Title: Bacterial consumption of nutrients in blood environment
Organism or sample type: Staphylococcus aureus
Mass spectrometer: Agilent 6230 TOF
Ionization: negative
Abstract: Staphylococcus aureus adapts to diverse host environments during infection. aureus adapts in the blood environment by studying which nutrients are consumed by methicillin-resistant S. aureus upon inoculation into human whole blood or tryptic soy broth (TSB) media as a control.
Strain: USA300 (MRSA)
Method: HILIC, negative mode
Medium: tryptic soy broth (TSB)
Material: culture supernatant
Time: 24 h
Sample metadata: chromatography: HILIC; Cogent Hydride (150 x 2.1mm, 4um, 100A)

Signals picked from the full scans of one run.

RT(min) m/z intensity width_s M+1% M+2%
6.45 134.865 4.1e4 47 - -
6.45 146.923 8.2e3 48 - -
6.45 518.148 5.6e3 11 - -
6.45 654.122 5.4e3 15 - -
6.45 586.134 5.3e3 12 - -
6.45 496.166 5.2e3 11 - -
6.47 145.923 2.1e4 55 - -
6.47 136.863 1.4e4 47 - -
6.47 116.927 7.7e3 75 - -
6.49 111.884 5.4e3 10 - -
6.50 218.935 1.5e4 48 - -
6.50 1066.929 5.1e3 65 - -
6.54 369.137 5.9e3 16 - -
6.55 440.251 5.1e3 21 - -
6.59 216.933 2.0e4 54 - -
6.62 808.833 1.1e4 30 21 -
6.62 740.491 9.5e3 17 - -
6.64 204.970 7.4e3 99 - -
6.64 876.822 6.6e3 30 - -
6.64 142.011 5.1e3 14 - -
6.65 740.846 1.2e4 34 22 -
6.67 915.594 2.4e4 17 57 23
6.69 617.154 5.3e3 12 - -
6.70 672.858 1.6e4 35 - -
6.70 157.011 5.7e3 37 - -
6.72 186.037 1.7e4 14 - -
6.72 118.050 1.4e4 13 - -
6.72 549.166 8.0e3 16 - -
6.72 441.053 6.5e3 63 - -
6.72 526.856 5.9e3 34 - -
6.72 503.166 5.8e3 19 - -
6.72 730.818 5.4e3 34 - -
6.74 536.883 2.1e4 34 14 -
6.74 254.025 8.1e3 14 - -
6.80 400.908 2.2e4 33 - -
6.80 468.896 1.8e4 33 16 -
6.80 662.830 5.7e3 33 - -
6.82 604.871 1.8e4 33 19 -
6.82 563.182 7.5e3 18 34 -
6.82 594.843 6.6e3 33 - -
6.85 154.975 7.4e3 83 - -
6.85 824.808 6.9e3 27 - -
6.85 1037.999 6.5e3 121 - -
6.87 688.832 1.0e4 27 23 -
6.89 111.877 5.3e3 12 - -
6.90 373.066 1.7e4 52 - -
6.92 182.987 5.9e3 31 - -
6.94 301.150 2.0e4 15 20 -
6.94 311.046 1.3e4 14 - -
6.94 265.128 5.4e3 17 - -
6.95 243.059 2.7e4 13 12 -
6.97 379.123 2.8e4 13 18 -
6.99 381.084 3.6e4 11 20 9
6.99 617.276 7.2e3 18 - -
7.00 279.070 3.3e4 14 - -
7.00 305.078 3.0e4 33 17 10
7.00 313.097 2.1e4 9 21 -
7.00 688.328 1.1e4 12 39 -
7.00 267.092 6.7e3 7 - -
7.00 756.315 5.7e3 13 149 -
7.00 201.056 5.3e3 13 - -
7.02 211.082 2.3e4 13 - -
7.02 332.921 2.2e4 28 - -
7.02 666.345 1.3e4 21 40 -
7.02 620.845 1.2e4 23 - -
7.02 226.080 1.1e4 13 - -
7.02 396.125 9.8e3 15 33 -
7.02 345.175 8.7e3 17 24 -
7.02 239.089 8.2e3 80 - -
7.02 165.074 6.7e3 14 - -
7.02 652.369 6.4e3 15 41 -
7.02 280.088 5.4e3 7 - -
7.04 552.857 1.4e4 22 - -
7.04 704.806 8.1e3 14 - -
7.04 718.372 7.3e3 7 49 -
7.04 417.160 7.1e3 8 - -
7.05 420.149 3.0e4 9 26 -
7.05 337.150 2.4e4 7 25 -
7.05 511.255 1.7e4 6 27 -
7.05 405.139 1.7e4 7 28 -
7.05 650.387 1.6e4 7 39 -
7.05 349.170 1.6e4 9 20 -
7.05 484.870 1.1e4 21 - -
7.05 636.819 9.9e3 9 - -
7.05 720.780 7.1e3 6 - -
7.05 788.770 6.2e3 8 - -
7.05 449.236 5.7e3 9 - -
7.07 352.161 3.5e4 6 19 -
7.07 388.215 2.4e4 4 - -
7.07 416.882 1.6e4 9 - -
7.07 306.156 1.6e4 7 - -
7.07 349.111 1.3e4 8 - -
7.07 500.845 1.1e4 11 - -
7.07 568.831 1.0e4 6 - -
7.07 442.227 8.8e3 8 - -
7.07 652.793 7.5e3 6 - -
7.07 804.743 6.8e3 7 - -
7.07 442.171 6.3e3 7 - -
7.07 250.087 5.2e3 9 - -
7.09 348.895 1.9e4 16 - -
7.09 432.856 1.6e4 21 - -
7.09 281.124 9.7e3 10 - -
7.09 584.805 9.5e3 10 - -
7.09 668.767 9.5e3 11 - -
7.09 148.050 7.8e3 5 - -
7.09 736.753 7.0e3 11 - -
7.09 820.716 7.0e3 9 - -
7.10 516.817 1.3e4 96 - -
7.10 836.690 6.8e3 19 - -
7.10 282.906 5.5e3 25 - -
7.12 532.791 1.5e4 93 - -
7.12 600.779 1.1e4 21 - -
7.12 852.663 7.9e3 14 - -
7.12 1021.669 7.6e3 24 - -
7.14 321.052 3.4e4 45 - -
7.14 280.907 3.1e4 24 - -
7.14 784.675 8.2e3 12 25 -
7.14 752.728 7.2e3 20 - -
7.14 366.867 6.9e3 96 - -
7.14 1022.593 6.3e3 5 - -
7.14 323.051 5.6e3 43 - -
7.14 936.626 5.1e3 13 - -
7.15 364.869 2.5e4 95 - -
7.15 448.830 1.8e4 94 - -
7.15 684.740 1.1e4 16 - -
7.15 405.013 9.3e3 22 - -
7.15 768.701 9.1e3 16 - -
7.15 618.751 6.2e3 90 - -
7.15 868.639 6.1e3 13 - -
7.17 473.001 6.6e3 55 - -
7.19 1021.643 8.0e3 16 - -
7.19 322.055 5.5e3 32 - -
7.19 488.976 5.1e3 101 - -
7.22 114.054 1.8e4 13 - -
7.22 198.016 1.2e4 13 - -
7.22 266.003 9.1e3 16 - -
7.22 160.060 5.9e3 17 - -
7.24 182.043 1.7e4 16 - -
7.24 251.100 7.6e3 88 - -
7.25 686.823 5.7e3 18 - -
7.27 450.916 8.6e3 16 - -
7.27 250.028 8.1e3 18 - -
7.27 550.851 5.3e3 17 - -
7.29 366.954 8.8e3 17 - -
7.29 534.877 7.6e3 17 - -
7.29 618.837 6.7e3 19 - -
7.29 602.863 5.4e3 17 - -
7.30 199.032 3.9e4 15 10 -
7.30 298.967 1.3e4 16 - -
7.30 282.993 1.3e4 17 - -
7.30 466.890 7.6e3 17 - -
7.30 201.087 6.8e3 39 - -
7.30 702.797 5.5e3 16 - -
7.30 434.942 5.3e3 14 - -
7.30 770.786 5.1e3 15 - -
7.30 786.760 5.1e3 17 - -
7.32 215.006 3.8e4 15 9 13
7.32 382.929 8.8e3 16 - -
7.34 267.017 6.3e3 18 - -
7.34 301.054 5.7e3 11 - -
7.40 182.051 9.2e3 7 - -
7.44 779.207 1.7e4 11 - -
7.44 963.102 1.3e4 11 - -
7.44 785.152 5.7e3 11 - -
7.45 665.214 3.1e4 11 29 11
7.45 863.168 1.3e4 12 34 20
7.45 1047.066 7.4e3 11 - -
7.47 879.142 2.4e4 11 34 27
7.47 947.128 1.0e4 11 38 35
7.47 1031.090 8.7e3 11 41 39
7.47 701.193 8.0e3 11 40 48
7.47 1115.049 5.1e3 12 - -
7.49 780.211 6.2e3 12 - -
7.57 1022.588 5.6e3 14 - -
7.60 534.791 6.3e3 70 - -
7.62 345.176 8.2e3 37 - -
7.64 145.061 1.9e4 11 13 -
7.64 198.945 8.1e3 122 - -
7.64 363.128 5.4e3 17 - -
7.65 213.047 8.4e3 11 - -
7.69 450.829 7.0e3 68 - -
7.70 240.088 5.9e3 63 - -
7.72 652.373 1.1e4 36 - -
7.72 1022.578 6.2e3 14 - -
7.72 500.845 6.0e3 37 - -
7.74 616.753 1.2e4 67 - -
7.74 438.802 5.2e3 90 - -
7.75 420.152 7.2e3 40 - -
7.77 760.256 5.5e3 17 49 -
7.84 129.964 9.1e3 67 - -
7.84 791.334 6.0e3 31 - -
7.90 192.077 1.2e4 51 - -
7.90 298.880 8.3e3 65 - -
7.92 306.072 7.6e3 77 - -
7.92 522.764 6.2e3 74 - -
7.92 818.312 5.2e3 25 - -
7.94 296.881 2.8e4 94 - -
7.94 734.348 1.8e4 22 45 22
7.94 700.714 1.0e4 64 - -
7.94 239.091 5.3e3 4 - -
7.95 466.803 6.3e3 64 - -
7.97 718.373 6.9e3 24 50 -
7.97 1022.574 6.4e3 22 - -
7.99 632.727 7.7e3 57 - -
7.99 281.124 7.2e3 44 - -
8.00 380.843 2.2e4 91 - -
8.00 849.375 9.6e3 14 40 30
8.00 811.419 8.7e3 11 41 -
8.00 868.637 6.0e3 60 - -
8.02 716.689 6.0e3 56 - -
8.05 464.804 1.5e4 66 - -
8.05 1021.627 7.4e3 7 - -
8.07 548.766 9.8e3 85 - -
8.09 426.235 2.9e4 24 - -
8.10 382.841 8.2e3 67 - -
8.10 214.918 7.9e3 89 - -
8.10 550.764 6.3e3 62 - -
8.13 442.230 4.0e4 27 25 -
8.13 130.957 2.8e4 103 - -
8.13 90.145 6.1e3 6 - -
8.13 594.171 5.3e3 22 - -
8.15 510.205 8.9e3 22 - -
8.15 427.238 7.6e3 21 - -
8.17 313.097 7.5e3 14 32 -
8.17 301.001 7.0e3 61 - -
8.17 606.725 5.2e3 75 - -
8.18 299.087 1.3e4 62 - -
8.18 526.192 1.1e4 27 - -
8.20 968.005 1.9e4 186 - -
8.22 370.814 6.0e3 65 - -
8.27 705.308 8.0e3 48 43 -
8.27 220.933 8.0e3 67 - -
8.27 286.853 6.6e3 70 - -
8.27 690.687 5.2e3 71 - -
8.28 454.777 5.7e3 72 - -
8.30 202.891 7.7e3 88 - -
8.30 240.088 6.1e3 54 - -
8.32 704.304 2.0e4 47 - -
8.32 187.107 1.4e4 16 - -
8.32 367.075 8.0e3 43 - -
8.32 696.392 7.1e3 38 44 -
8.32 270.879 5.9e3 104 - -
8.32 420.151 5.1e3 42 - -
8.33 120.927 9.4e3 98 - -
8.33 1098.560 6.7e3 44 - -
8.35 1022.566 5.8e3 11 - -
8.42 412.219 2.2e4 31 25 -
8.43 758.674 5.1e3 73 - -
8.45 354.840 6.7e3 85 - -
8.48 118.930 2.1e4 100 - -
8.50 251.100 6.0e3 22 - -
8.57 241.080 8.9e3 17 - -
8.57 257.054 5.4e3 19 - -
8.58 621.200 6.9e3 22 31 -
8.62 287.085 6.4e3 19 - -
8.62 551.319 5.2e3 35 51 -
8.63 1038.008 5.6e3 9 - -
8.65 266.933 7.7e3 104 - -
8.65 111.878 5.3e3 11 - -
8.67 526.167 6.1e3 4 - -
8.68 174.088 2.0e4 13 14 -
8.68 1142.765 5.2e3 16 60 -
8.72 299.153 1.9e4 32 - -
8.72 685.360 7.8e3 19 44 -
8.73 1141.764 7.5e3 15 - -
8.77 649.512 2.9e4 92 46 -
8.77 672.335 2.5e4 23 36 18
8.77 252.145 2.4e4 32 - -
8.77 251.099 6.9e3 16 - -
8.77 668.345 6.9e3 17 46 -
8.77 341.181 6.8e3 31 - -
8.77 428.215 6.7e3 33 - -
8.77 568.308 5.5e3 27 - -
8.80 756.297 2.1e4 23 44 22
8.80 740.323 1.0e4 22 - -
8.82 228.097 2.3e4 29 - -
8.82 265.094 6.5e3 45 - -
8.83 526.155 1.3e4 18 - -
8.83 481.135 8.6e3 55 - -
8.85 367.140 1.3e4 49 - -
8.87 296.089 6.2e3 11 - -
8.87 610.117 5.3e3 20 - -
8.88 488.199 2.5e4 21 27 -
8.92 510.182 7.2e3 20 - -
8.92 394.064 5.7e3 23 - -
8.93 90.151 6.7e3 9 - -
8.95 331.002 1.4e4 19 - -
8.95 333.007 1.0e4 16 - -
8.95 326.078 8.8e3 19 - -
8.95 608.339 7.1e3 19 - -
8.95 232.092 6.5e3 27 - -
8.97 182.988 5.8e3 61 - -
8.97 208.082 5.6e3 38 - -
8.97 257.938 5.3e3 110 - -
8.98 332.921 5.4e3 45 - -
9.00 519.241 1.0e4 27 - -
9.00 677.544 7.1e3 104 - -
9.00 306.081 5.9e3 43 - -
9.02 805.353 1.3e4 15 46 -
9.02 136.985 8.0e3 11 - -
9.02 86.987 6.5e3 45 - -
9.02 574.317 5.2e3 48 - -
9.03 120.038 1.2e4 101 - -
9.03 282.037 8.8e3 11 - -
9.03 196.024 5.5e3 53 - -
9.03 765.305 5.3e3 13 66 -
9.05 224.077 2.8e4 48 - -
9.05 389.040 1.2e4 153 - -
9.05 65.999 9.8e3 100 - -
9.05 318.103 5.3e3 11 - -
9.07 406.193 2.0e4 25 - -
9.07 775.345 1.8e4 14 42 18
9.07 791.339 1.4e4 14 45 18
9.07 475.220 1.2e4 21 38 32
9.07 186.917 7.8e3 79 - -
9.07 284.132 6.4e3 11 - -
9.07 154.037 6.3e3 96 - -
9.08 129.974 1.4e4 38 - -
9.08 251.100 7.2e3 28 - -
9.08 589.310 7.1e3 73 - -
9.08 225.074 5.3e3 19 - -
9.10 89.024 2.5e4 84 - -
9.10 253.093 1.7e4 29 - -
9.10 310.102 1.3e4 23 - -
9.10 355.196 1.0e4 14 25 -
9.10 207.087 9.2e3 32 - -
9.10 202.082 5.5e3 15 - -
9.10 220.071 5.3e3 35 - -
9.12 796.331 1.1e4 11 51 -
9.12 278.090 8.8e3 16 - -
9.12 812.305 6.4e3 11 53 -
9.13 374.132 2.1e4 14 - -
9.13 963.551 1.5e4 24 56 -
9.13 378.093 8.2e3 20 - -
9.13 753.415 5.4e3 14 61 -
9.13 181.977 5.2e3 47 - -
9.15 549.181 2.0e4 11 27 -
9.15 276.069 9.8e3 29 - -
9.15 587.132 6.7e3 30 - -
9.15 391.176 5.9e3 11 - -
9.15 224.999 5.6e3 18 - -
9.15 786.305 5.2e3 12 - -
9.17 573.301 1.3e4 8 - -
9.17 571.162 7.5e3 14 - -
9.17 251.096 6.8e3 17 - -
9.17 336.090 6.0e3 16 - -
9.18 474.182 1.3e4 23 - -
9.18 1021.646 7.2e3 28 - -
9.18 293.066 6.7e3 27 - -
9.18 315.987 5.5e3 8 - -
9.20 398.153 3.5e4 12 26 10
9.20 232.025 2.9e4 11 - -
9.20 200.015 1.3e4 10 - -
9.20 417.190 1.1e4 12 43 -
9.20 278.031 9.2e3 10 - -
9.20 343.120 6.8e3 9 - -
9.20 202.012 5.4e3 13 - -
9.22 300.013 2.5e4 11 15 -
9.22 372.137 8.5e3 11 - -
9.22 783.353 7.7e3 14 46 -
9.22 1037.999 6.7e3 62 - -
9.22 111.877 6.6e3 6 - -
9.22 337.124 6.4e3 18 - -
9.22 627.239 5.7e3 15 - -
9.22 221.996 5.5e3 11 - -
9.23 611.262 1.1e4 11 - -
9.23 679.250 5.8e3 13 - -
9.23 182.988 5.2e3 11 - -
9.25 532.252 1.7e4 12 44 -
9.25 573.294 1.4e4 18 - -
9.25 601.243 6.0e3 12 - -
9.25 260.027 5.9e3 13 - -
9.27 435.198 3.3e4 10 29 -
9.27 396.164 2.1e4 17 22 -
9.27 601.238 6.5e3 9 - -
9.28 480.131 4.5e4 52 - -
9.28 324.113 1.5e4 27 - -
9.28 529.261 1.0e4 13 - -
9.28 564.196 6.6e3 9 - -
9.30 288.122 3.0e4 21 - -
9.30 544.212 2.5e4 9 - -
9.30 389.145 9.7e3 7 - -
9.30 744.335 8.9e3 11 46 -
9.30 462.185 8.1e3 12 - -
9.30 336.094 7.0e3 8 - -
9.32 388.146 3.8e4 10 - -
9.32 323.128 6.1e3 21 - -
9.32 373.163 5.1e3 12 - -
9.33 290.119 1.1e4 25 - -
9.33 135.028 7.3e3 58 - -
9.33 90.146 6.4e3 15 - -
9.35 402.116 2.8e4 18 - -
9.35 375.106 8.5e3 11 - -
9.35 216.045 7.6e3 25 - -
9.35 307.103 7.1e3 9 - -
9.35 887.459 6.6e3 5 90 -
9.35 604.244 5.6e3 18 - -
9.35 240.083 5.2e3 7 - -
9.37 385.135 1.5e4 9 - -
9.37 453.122 8.6e3 10 41 -
